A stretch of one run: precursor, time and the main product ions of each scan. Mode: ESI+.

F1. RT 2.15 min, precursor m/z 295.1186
#mz;rel. int. %
120.0641;100
231.1014;35
166.0716;27
84.0596;17
86.0767;16
129.0855;14
146.0108;14
263.0804;12
150.0492;10
114.0458;10
232.9187;9
266.1513;9
282.0685;9
176.0550;9
102.0383;8
84.0223;8
184.0053;7
290.0394;7

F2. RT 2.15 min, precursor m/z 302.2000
#mz;rel. int. %
86.0764;100
84.0609;37
110.0533;20
129.0853;18
87.0800;17
162.0879;13
113.0549;12
100.0554;11
132.0838;11
136.0584;10
233.1378;10
244.1139;10
153.0523;9
225.1679;9
215.8756;8
199.1715;8
226.1070;8
187.1282;7

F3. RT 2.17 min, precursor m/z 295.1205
#mz;rel. int. %
120.0639;100
231.1057;52
146.0096;37
166.0732;25
86.0764;21
129.0859;21
112.0671;19
102.0363;16
84.0254;15
107.0314;14
249.1186;12
148.0742;12
245.0772;12
202.0719;12
167.0736;11
177.0879;11
130.0636;11
238.0697;10

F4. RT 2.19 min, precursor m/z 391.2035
#mz;rel. int. %
230.1277;100
309.1701;50
120.0630;30
307.1601;30
357.1897;29
86.0412;28
212.1173;25
198.1013;20
150.0772;18
263.1641;18
194.0706;17
355.1769;17
189.0754;15
129.0870;15
231.1322;14
136.0570;12
164.0924;12
110.0515;11

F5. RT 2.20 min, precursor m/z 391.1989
#mz;rel. int. %
230.1309;100
120.0634;33
164.0922;31
307.1585;30
309.1774;26
189.0756;24
86.0408;24
216.1124;14
194.1087;12
263.1655;11
231.1569;11
84.0610;11
84.0247;10
355.1801;10
184.0827;10
198.1005;9
97.0090;9
136.0587;9

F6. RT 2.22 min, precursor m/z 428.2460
#mz;rel. int. %
244.1181;100
147.0613;82
110.0524;35
114.0510;34
84.0630;30
86.0758;27
129.0862;25
143.0685;17
157.1195;16
222.1147;14
249.1125;13
364.0978;13
148.0661;13
343.1179;12
130.0313;12
200.0887;12
290.9376;12
187.1058;12

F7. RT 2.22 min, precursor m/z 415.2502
#mz;rel. int. %
203.0916;100
86.0771;46
110.0564;28
327.1700;25
136.0629;21
197.0894;17
84.0615;16
129.0853;16
147.0625;15
195.0671;14
153.0866;12
157.1188;12
157.0898;11
285.1665;11
197.1160;11
130.0863;10
185.1563;10
171.0619;10

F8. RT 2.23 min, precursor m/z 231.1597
#mz;rel. int. %
116.0538;100
86.0766;90
84.0247;20
84.0616;10
132.0881;10
110.0530;8
117.0561;6
179.0262;4
229.1257;4
138.0796;4
85.0293;3
95.0415;3
130.0002;3
176.0071;3
211.1111;3
118.0544;3
126.0386;3
87.0786;3

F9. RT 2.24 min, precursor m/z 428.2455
#mz;rel. int. %
244.1185;100
147.0612;47
157.1190;15
245.1226;14
130.0349;13
86.0766;13
227.0920;13
129.0866;6
110.0550;5
84.0609;5
127.0700;4
84.0258;3
228.0907;3
148.0631;3
102.0378;3
155.0675;3
203.0916;2
114.0484;2

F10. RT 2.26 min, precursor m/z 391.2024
#mz;rel. int. %
230.1281;100
355.1801;24
110.0535;22
307.1581;21
231.1318;20
86.0778;18
309.1752;18
212.1167;18
189.0735;17
129.0849;17
164.0928;16
84.0606;9
229.1431;8
84.0258;8
194.1033;8
120.0634;8
248.1380;7
167.0670;7

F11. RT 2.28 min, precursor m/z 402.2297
#mz;rel. int. %
129.0858;100
133.0445;94
86.0770;75
171.1000;51
110.0540;42
84.0609;36
143.1045;20
171.0619;19
157.0835;18
127.0706;18
84.0245;18
155.0662;16
115.0700;16
215.0968;14
130.0891;14
232.1170;14
86.0408;13
244.1176;13

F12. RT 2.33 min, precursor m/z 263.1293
#mz;rel. int. %
86.0771;100
84.0606;57
120.0641;55
129.0861;44
110.0529;42
147.0968;25
91.0360;22
244.1572;20
157.1192;16
104.0350;13
175.0750;13
166.0722;13
87.0790;12
85.0621;11
130.0704;10
84.0255;8
112.0663;7
127.0742;7

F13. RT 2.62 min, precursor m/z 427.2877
#mz;rel. int. %
215.1286;100
86.0770;24
229.1439;14
185.1525;14
216.1314;12
183.1361;10
136.0599;9
129.0862;6
169.1202;6
173.1151;6
217.1267;5
120.0643;5
110.0540;4
112.0684;4
197.1155;4
213.1484;4
185.0790;4
211.1324;3

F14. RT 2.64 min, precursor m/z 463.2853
#mz;rel. int. %
226.1082;100
86.0770;85
229.1449;75
339.1978;46
129.0855;44
118.0685;21
157.0839;20
453.2759;20
120.0643;18
102.0369;18
110.0526;17
84.0611;15
231.1587;15
198.1121;14
205.0879;13
183.1361;13
115.0706;12
263.1303;10

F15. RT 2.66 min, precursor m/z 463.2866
#mz;rel. int. %
226.1080;100
86.0772;74
229.1435;68
129.0857;58
339.1979;42
118.0695;30
157.0828;22
453.2794;20
102.0383;20
120.0652;18
231.1601;17
110.0546;16
84.0610;14
115.0702;14
264.1320;11
205.0890;10
197.1165;10
263.1306;10

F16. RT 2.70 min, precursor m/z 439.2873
#mz;rel. int. %
183.1361;100
211.1326;96
229.1430;40
116.0531;23
86.0771;23
324.2226;13
184.1392;12
326.2000;11
212.1352;10
126.0379;8
439.2856;6
98.0417;6
120.0653;6
230.1489;4
327.2045;4
155.1397;4
117.0575;3
99.0462;3

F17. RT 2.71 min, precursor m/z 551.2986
#mz;rel. int. %
326.2006;100
200.1270;44
229.1444;39
437.7330;15
86.0772;12
327.2020;12
183.0995;10
228.1251;9
201.1300;8
215.1272;7
438.2296;7
155.1042;6
230.1482;6
325.1795;5
389.2025;5
389.7062;4
136.0581;4
195.0975;3

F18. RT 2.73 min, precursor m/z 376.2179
#mz;rel. int. %
229.1441;100
120.0641;69
86.0769;46
217.1230;21
185.1518;18
183.1363;18
230.1506;14
166.0720;9
104.0345;6
110.0525;5
183.1029;5
263.1270;4
188.0518;4
121.0672;4
141.0836;4
279.1598;4
132.0845;4
223.1473;4

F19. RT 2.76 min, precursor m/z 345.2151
#mz;rel. int. %
251.1406;100
223.1446;89
110.0542;75
229.1433;30
116.0541;24
178.1189;13
183.1363;12
234.1124;12
252.1445;12
86.0769;11
166.0487;10
224.1475;10
206.1184;8
211.1318;7
138.0502;6
261.1227;5
185.1551;5
330.1871;5

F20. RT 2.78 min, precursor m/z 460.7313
#mz;rel. int. %
86.0768;100
120.0651;87
249.1172;67
217.1213;65
297.1376;65
245.1126;61
263.1284;56
223.1418;55
110.0520;50
221.1223;50
279.1264;49
178.1219;49
250.1155;48
251.1356;47
315.1491;42
269.1398;41
118.0698;39
199.0939;38

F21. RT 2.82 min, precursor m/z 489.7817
#mz;rel. int. %
229.1437;100
340.1553;66
326.2014;66
173.1148;64
226.1086;46
453.2433;38
86.0762;25
230.1473;21
327.2019;20
174.1175;12
323.1313;11
425.2423;11
120.0659;11
312.1607;11
454.2409;10
201.1097;10
437.2070;9
341.1534;9

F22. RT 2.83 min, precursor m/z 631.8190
#mz;rel. int. %
230.1031;100
261.1148;32
233.1164;29
376.1804;17
337.2168;17
365.2144;16
609.3411;13
213.0762;12
261.1521;11
231.1071;11
371.1598;10
155.0666;8
384.2258;8
244.1200;8
183.1366;8
279.1281;8
399.1999;8
86.0768;7

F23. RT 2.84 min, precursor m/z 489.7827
#mz;rel. int. %
229.1444;100
340.1557;70
326.2018;53
226.1078;48
173.1165;38
453.2407;28
86.0772;23
312.1579;20
341.1561;16
227.1122;13
198.1123;13
201.1114;13
327.2048;12
115.0702;11
245.1221;11
87.0363;11
101.0533;11
425.2472;10

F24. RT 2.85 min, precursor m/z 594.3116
#mz;rel. int. %
245.1037;100
583.3207;41
342.1726;19
246.1071;18
584.3264;13
120.0631;13
455.2649;12
84.0243;9
472.2918;9
365.2129;8
279.1641;8
343.1805;8
86.0760;7
212.0911;7
317.1377;7
129.0854;7
101.0513;7
136.0626;7

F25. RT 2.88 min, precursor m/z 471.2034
#mz;rel. int. %
229.1434;100
217.0712;57
171.0628;49
189.0733;44
120.0645;42
217.1223;28
84.0247;25
157.0827;24
86.0777;22
129.0500;21
212.0885;19
116.0532;18
183.1365;17
159.0630;16
430.1386;15
199.0607;14
245.1171;13
288.1104;12

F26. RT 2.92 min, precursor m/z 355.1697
#mz;rel. int. %
86.0788;100
288.1326;91
171.1341;82
318.1041;78
132.0850;61
347.1616;59
346.6796;56
320.1427;51
345.6597;50
351.1841;48
197.1134;44
177.0876;43
353.1410;42
311.1304;39
300.0889;39
84.0607;38
297.1357;36
251.0590;33

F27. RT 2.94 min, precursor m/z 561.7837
#mz;rel. int. %
136.0595;100
235.1334;57
217.1227;48
245.1180;25
430.7121;24
230.1020;19
263.1299;17
120.0649;14
431.2124;12
431.7115;10
236.1359;9
137.0594;9
360.1910;9
218.1265;8
502.2628;7
110.0534;6
252.0853;6
519.2428;5

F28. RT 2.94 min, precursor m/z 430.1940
#mz;rel. int. %
380.6557;100
381.1598;74
430.1927;68
310.1499;50
316.1368;21
84.0249;15
86.0780;13
330.1326;13
407.2083;13
407.1912;12
381.6560;12
287.1488;10
127.0447;10
311.1601;10
279.1566;8
428.2327;8
278.1379;8
365.6748;8

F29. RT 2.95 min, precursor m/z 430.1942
#mz;rel. int. %
380.6573;100
430.1935;50
381.1609;42
310.1519;36
316.1385;23
86.0770;18
407.1867;11
365.6704;10
381.6629;10
317.1313;10
120.0653;9
330.1357;8
159.0715;8
188.0612;7
116.0537;7
383.1909;6
407.6940;6
296.1509;6

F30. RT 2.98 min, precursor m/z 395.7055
#mz;rel. int. %
120.0649;100
136.0599;61
155.0674;53
261.1146;52
229.1459;51
127.0727;41
233.1158;40
245.1184;39
318.1312;39
217.1205;37
302.1410;22
183.1357;21
211.0924;18
204.1276;17
132.0261;17
247.1293;17
234.1558;16
253.0692;16

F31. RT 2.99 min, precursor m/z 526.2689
#mz;rel. int. %
229.1436;100
155.0670;27
245.1196;24
171.1339;21
425.2068;18
86.0793;18
371.1541;16
217.1220;16
399.1952;15
343.1541;14
389.1678;12
425.7073;11
211.1344;10
110.0530;10
361.1654;10
120.0629;10
302.1437;10
102.0376;9

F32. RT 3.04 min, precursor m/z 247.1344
#mz;rel. int. %
120.0634;100
174.1161;28
121.0689;12
113.0159;11
198.1215;10
175.1189;8
103.0335;7
197.1223;6
146.0839;6
181.9963;6
98.0467;6
130.0398;5
141.0795;4
140.9705;4
166.0488;4
247.1320;4
100.0570;4
156.0842;4

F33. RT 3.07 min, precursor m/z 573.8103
#mz;rel. int. %
474.7416;100
475.2409;81
171.1350;45
426.2144;31
475.7441;18
199.1315;15
426.7177;12
217.1227;8
425.2082;6
120.0622;5
116.0539;4
376.6759;4
126.0372;4
416.1986;4
172.1399;4
425.7038;4
227.0929;3
169.1178;3

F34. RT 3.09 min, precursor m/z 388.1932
#mz;rel. int. %
171.1364;100
361.6612;64
297.1306;44
120.0642;36
177.0895;33
384.6636;31
318.1050;28
306.1357;22
199.1313;22
368.6740;21
345.6598;19
362.1609;19
352.6515;18
311.1299;18
369.6729;16
346.6661;15
197.1198;15
346.1637;14

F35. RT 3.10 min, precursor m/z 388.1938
#mz;rel. int. %
171.1366;100
368.6616;78
120.0629;68
297.1323;45
320.1366;45
369.1711;34
385.1581;32
362.1562;25
359.6560;24
197.1167;23
84.0240;22
359.1666;20
361.6611;19
338.1535;17
318.1067;16
339.1432;16
311.1307;16
172.1403;15

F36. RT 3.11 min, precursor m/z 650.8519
#mz;rel. int. %
230.1030;100
300.1826;21
337.2156;19
365.2116;17
201.1131;17
231.1056;14
609.3402;11
366.2162;10
594.3235;10
173.1171;9
301.1858;6
338.2201;6
213.0740;6
120.0651;6
302.1427;6
229.1457;5
610.3405;5
86.0752;5

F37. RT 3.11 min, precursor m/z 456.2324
#mz;rel. int. %
136.0597;100
235.1338;28
137.0629;10
439.1906;8
326.1634;8
292.1157;7
229.1423;7
383.2214;7
120.0641;7
236.1349;5
325.1578;5
217.1223;4
155.0662;4
214.0330;4
119.0321;3
245.1171;3
238.1468;3
406.2004;3

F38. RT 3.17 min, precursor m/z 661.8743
#mz;rel. int. %
245.1015;100
583.3228;25
86.0771;23
584.3227;23
246.1074;20
342.1767;17
120.0625;16
136.0578;16
201.1137;16
455.2582;16
86.0404;14
148.0464;14
496.3081;14
593.3679;13
197.1196;12
397.2299;11
110.0534;10
298.1721;9

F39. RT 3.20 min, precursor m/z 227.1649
#mz;rel. int. %
86.0771;100
154.1471;30
114.0724;20
227.1618;11
114.0364;9
182.1423;9
98.0778;8
155.1478;7
113.0161;6
156.9621;6
87.0813;5
86.0205;5
81.0427;4
155.0471;4
134.8827;4
157.0850;4
110.0528;4
209.0133;4

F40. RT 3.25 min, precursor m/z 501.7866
#mz;rel. int. %
229.1436;100
136.0594;63
155.0668;59
213.1458;48
120.0640;38
245.1180;35
86.0774;34
286.1698;31
261.1122;27
217.1237;22
185.1539;22
383.2311;21
384.2232;18
233.1208;18
399.1992;17
380.1998;12
122.0798;12
408.1844;11

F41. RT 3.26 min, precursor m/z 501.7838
#mz;rel. int. %
229.1448;100
185.1534;65
155.0665;56
383.2240;55
136.0590;46
245.1190;44
213.1496;42
217.1252;35
86.0757;24
233.1190;23
286.1716;19
376.2206;16
230.1412;12
183.1362;12
388.1841;11
137.0648;11
337.2128;10
156.0722;9

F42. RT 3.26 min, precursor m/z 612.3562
#mz;rel. int. %
344.1749;100
583.3215;96
199.1341;59
171.1351;56
227.0924;56
455.2623;40
229.1435;34
197.1164;32
86.0756;31
342.1736;30
199.0954;29
167.1037;29
229.1075;27
584.3315;26
245.1023;26
472.2914;26
345.1819;23
486.2731;20

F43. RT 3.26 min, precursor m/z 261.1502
#mz;rel. int. %
120.0644;100
188.1297;26
113.0169;12
86.0772;11
103.0354;9
216.1313;8
121.0674;6
170.0910;6
114.0721;5
105.0512;4
132.0648;4
156.9886;4
172.0970;3
233.1554;3
91.0335;3
118.0466;3
136.9056;3
146.0821;3

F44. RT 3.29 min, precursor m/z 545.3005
#mz;rel. int. %
173.1156;100
229.1436;95
201.1102;82
286.1654;59
383.2226;59
300.1856;56
215.1279;30
211.0976;29
233.1157;29
86.0773;27
155.0672;25
287.1688;21
110.0526;21
183.1326;18
463.2551;17
202.1146;17
136.0592;15
263.1277;14

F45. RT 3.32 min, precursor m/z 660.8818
#mz;rel. int. %
344.1755;100
296.1894;64
227.0892;34
583.3239;33
345.1733;28
120.0649;26
197.1156;26
86.0793;22
247.1174;18
199.0904;18
229.1015;18
297.1886;17
326.1637;16
230.1059;15
200.1015;14
409.2026;14
472.2890;13
169.1155;12

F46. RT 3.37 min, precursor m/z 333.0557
#mz;rel. int. %
333.0563;100
130.0483;21
131.0532;12
140.0965;11
108.0253;10
140.0015;8
240.9410;8
219.8543;7
177.0380;7
192.0452;6
280.9783;6
200.9213;5
307.0117;5
140.9033;5
129.0183;5
318.1133;5
204.9169;5
267.0331;5

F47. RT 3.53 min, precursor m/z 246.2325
#mz;rel. int. %
246.2330;100
106.0674;32
228.2215;30
88.0556;23
102.0729;12
202.2076;10
185.0754;5
95.0679;4
127.9860;4
124.0941;3
120.0599;3
174.0821;3
155.0234;3
205.1198;3
215.1230;3
184.1977;3
89.0580;3
211.1352;3

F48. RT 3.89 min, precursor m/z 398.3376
#mz;rel. int. %
398.3380;100
195.1105;13
226.0067;13
173.0014;11
195.0144;11
106.0502;11
293.9006;11
279.0387;9
221.9851;9
80.9282;9
303.8592;9
240.9234;8
282.1296;8
336.8773;8
326.9767;8
194.9207;8
194.9591;8
269.1393;8

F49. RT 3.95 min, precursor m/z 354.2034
#mz;rel. int. %
233.1799;100
234.1813;16
217.1512;11
297.0885;5
171.1050;5
145.0805;4
234.9206;4
197.1308;4
201.1567;4
260.9443;4
264.9586;4
121.0493;3
188.0942;3
214.9969;3
300.1297;3
115.9831;3
256.0582;3
180.8727;3

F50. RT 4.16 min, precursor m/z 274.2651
#mz;rel. int. %
274.2649;100
88.0570;17
256.2542;13
106.0682;10
102.0746;2
257.2571;2
212.2238;1
254.2415;1
85.0818;1
107.0738;1
211.0324;1
198.2157;1
172.0723;1
97.9522;1
107.9292;1
188.9813;1
272.1863;1
201.0461;1

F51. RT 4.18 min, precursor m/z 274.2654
#mz;rel. int. %
274.2657;100
256.2537;22
88.0564;19
106.0687;16
102.0726;10
257.2557;4
230.2385;2
107.0713;1
85.0819;1
212.2248;1
104.0518;1
256.1742;1

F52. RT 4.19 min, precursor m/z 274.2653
#mz;rel. int. %
274.2651;100
88.0563;24
256.2531;17
106.0686;14
102.0739;6
230.2393;4
257.2557;3
107.0714;2
85.0824;1

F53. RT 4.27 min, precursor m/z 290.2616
#mz;rel. int. %
242.2365;100
290.2603;35
88.0564;24
188.9062;17
96.0624;15
138.9794;12
272.2602;11
151.0965;10
280.9681;10
182.8906;10
194.9386;10
236.8739;10
121.0151;9
117.0566;9
192.9769;9
243.2328;9
247.0312;8
90.9584;8

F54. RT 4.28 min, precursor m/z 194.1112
#mz;rel. int. %
135.0288;100
107.0318;52
194.1111;11
109.0383;9
79.0356;6
108.9444;6
123.9901;5
168.9076;5
97.9725;5
144.0117;4
109.0116;4
192.0861;4
152.9375;4
178.9222;4
107.9417;3
136.8344;3
144.1213;3

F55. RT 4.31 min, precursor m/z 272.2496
#mz;rel. int. %
254.2374;100
100.0578;54
106.0678;52
272.2491;40
88.0576;38
256.2545;34
86.0393;21
84.9414;12
151.9810;10
257.2555;9
231.0551;8
230.2379;8
230.0430;7
102.0720;7
85.0825;7
103.0752;7
155.0732;7
107.0640;6

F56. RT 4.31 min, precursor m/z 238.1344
#mz;rel. int. %
178.1093;100
109.0487;15
238.1380;12
148.0606;9
97.0517;9
91.0350;8
212.9378;6
103.0316;6
179.1164;6
195.0396;6
180.1150;5
137.0705;5
136.9207;5
139.0187;5
183.0724;5
116.9159;5
121.0729;5
150.1137;5

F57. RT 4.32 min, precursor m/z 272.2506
#mz;rel. int. %
254.2366;100
88.0560;23
256.2562;21
255.2426;19
100.0580;19
86.0405;17
250.9153;6
230.1501;6
199.9179;5
229.0335;5
89.0589;5
106.0701;5
235.0910;5
124.1028;5
206.9145;5
115.9822;5
230.2357;5
255.1006;5

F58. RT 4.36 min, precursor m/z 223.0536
#mz;rel. int. %
208.9981;100
207.0189;96
190.9848;59
208.0258;32
91.0411;30
210.0021;23
122.9321;21
140.9053;21
162.0523;20
151.0720;19
189.0123;19
147.1052;17
174.9675;17
196.9765;17
76.9080;15
132.9822;15
191.9898;15
119.0061;14

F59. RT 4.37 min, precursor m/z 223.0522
#mz;rel. int. %
209.0040;100
207.0175;83
190.9859;68
160.9378;60
210.0032;51
107.0330;39
138.9479;34
101.9300;33
165.9563;33
133.0608;32
196.9690;31
211.0011;30
96.0635;29
198.9233;26
205.1533;26
90.9567;26
190.9597;26
169.0189;23

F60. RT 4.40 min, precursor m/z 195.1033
#mz;rel. int. %
135.0289;100
107.0322;53
162.9796;10
82.0459;7
195.1029;7
88.9321;7
105.0290;6
118.9352;6
98.0402;6
112.0919;6
84.0355;6
85.0696;5
156.9834;5
98.0282;5
154.0573;4
167.0402;4
77.0186;4
115.9734;4

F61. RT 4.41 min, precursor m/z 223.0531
#mz;rel. int. %
207.0211;100
209.0009;30
190.9900;14
85.0491;13
208.0203;13
131.1064;12
118.9849;12
175.0347;10
84.9406;10
126.9529;10
213.0721;10
93.0387;10
163.0498;9
194.9795;9
176.9700;9
117.0499;8
136.0950;8
91.0348;7

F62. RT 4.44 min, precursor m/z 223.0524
#mz;rel. int. %
207.0189;100
209.0007;39
84.9406;22
184.0526;19
144.9942;18
166.0475;16
208.0194;15
211.9058;15
130.9098;13

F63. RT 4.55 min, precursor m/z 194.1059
#mz;rel. int. %
135.0291;100
107.0319;48
194.1037;17
94.0109;5
122.9674;5
81.9392;5
108.0277;5
118.9030;5
78.0226;4
124.0948;4
125.0054;4
81.0101;3

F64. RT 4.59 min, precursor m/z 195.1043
#mz;rel. int. %
135.0282;100
107.0324;33
108.0356;20
91.0340;10
171.9527;8
136.0345;8
125.0788;8
141.1238;7
96.0615;6
158.9747;6
97.9733;6
83.9554;6
149.0904;5
184.9205;4
140.9382;3

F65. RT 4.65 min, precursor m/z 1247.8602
#mz;rel. int. %
431.2734;100
839.5685;67
840.5712;35
432.2770;25
841.5738;10
449.2843;6
373.2686;4
433.2794;4
855.5340;4
355.2574;2
632.4145;2
632.9142;2
842.5784;2
856.5407;2
450.2869;2
817.5885;2
426.3193;2
818.5925;2

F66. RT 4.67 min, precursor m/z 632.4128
#mz;rel. int. %
355.2568;100
465.2494;27
356.2602;25
431.2731;21
373.2680;18
447.2370;13
483.2595;8
466.2524;8
374.2727;7
448.2380;5
432.2777;5
337.2455;4
357.2647;3
245.1423;3
419.2589;3
428.2632;2
319.2393;2
429.2223;2

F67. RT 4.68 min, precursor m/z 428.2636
#mz;rel. int. %
355.2574;100
356.2607;32
373.2679;7
213.1512;5
337.2462;5
411.2167;4
245.1474;4
199.1358;3
357.2595;3
393.2064;3
261.1728;3
319.2328;3
107.0679;3
105.0521;3
227.1714;3
147.1014;2
201.1519;2
247.1617;2

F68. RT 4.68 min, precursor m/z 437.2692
#mz;rel. int. %
355.2578;100
434.2802;81
409.1782;42
356.2582;29
427.1790;15
119.0698;13
382.2197;11
429.1967;10
375.1622;9
131.0690;9
407.1683;9
319.2230;8
417.1276;8
435.2888;8
107.0667;8
411.1794;8
426.1700;8
245.1485;7

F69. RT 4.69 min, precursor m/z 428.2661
#mz;rel. int. %
355.2568;100
356.2597;35
411.2145;8
245.1452;8
357.2620;7
213.1521;3
259.1657;3
319.2322;3
107.0690;3
412.2215;3
209.1192;3
159.1035;3
337.2406;3
227.1666;3
273.1757;3
133.0854;2
145.0875;2
373.2676;2

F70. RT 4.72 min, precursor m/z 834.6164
#mz;rel. int. %
431.2734;100
355.2573;12
432.2760;11
373.2682;9
449.2843;6
356.2607;3
374.2715;2
426.3169;2
465.2496;1

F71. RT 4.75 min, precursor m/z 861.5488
#mz;rel. int. %
861.5519;100
453.2562;76
431.2705;31
857.5393;30
454.2560;22
471.2661;17
432.2845;12
651.3890;11
660.8863;11
417.2542;10
355.2605;9
545.6844;9
825.5486;9
858.5430;8
589.2533;8
829.8116;8
373.2759;7
689.8119;7

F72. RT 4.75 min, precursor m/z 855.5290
#mz;rel. int. %
855.5372;100
465.2535;62
453.2544;51
447.2402;42
431.2722;26
483.2633;23
651.8826;15
448.2411;13
651.3701;11
466.2612;11
454.2549;10
337.2478;9
432.2809;8
431.2315;6
320.2325;6
624.3676;6
615.3741;6
633.3870;6

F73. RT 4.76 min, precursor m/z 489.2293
#mz;rel. int. %
465.2467;100
447.2398;85
431.2704;69
429.2278;48
453.2529;32
448.2337;27
355.2561;17
214.1497;15
432.2743;15
433.2371;15
311.1227;14
393.2107;14
337.2404;13
489.2311;12
228.1369;12
391.1842;12
265.1821;11
309.2105;11

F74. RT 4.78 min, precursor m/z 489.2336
#mz;rel. int. %
465.2495;100
447.2387;69
453.2554;39
431.2697;36
80.9280;34
466.2532;21
433.2373;19
448.2365;15
434.2390;14
355.2582;14
429.2188;13
483.2618;13
90.9623;9
107.0732;8
225.1513;8
454.2730;7
432.2760;7
411.7194;7

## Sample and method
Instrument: maXis
Method: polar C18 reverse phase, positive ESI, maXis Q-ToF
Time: 72 h anaerobic incubation
Extract: methanol
Medium: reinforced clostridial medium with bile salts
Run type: medium control
Strain: Lactobacillus vaginalis EX336960VC11
Title: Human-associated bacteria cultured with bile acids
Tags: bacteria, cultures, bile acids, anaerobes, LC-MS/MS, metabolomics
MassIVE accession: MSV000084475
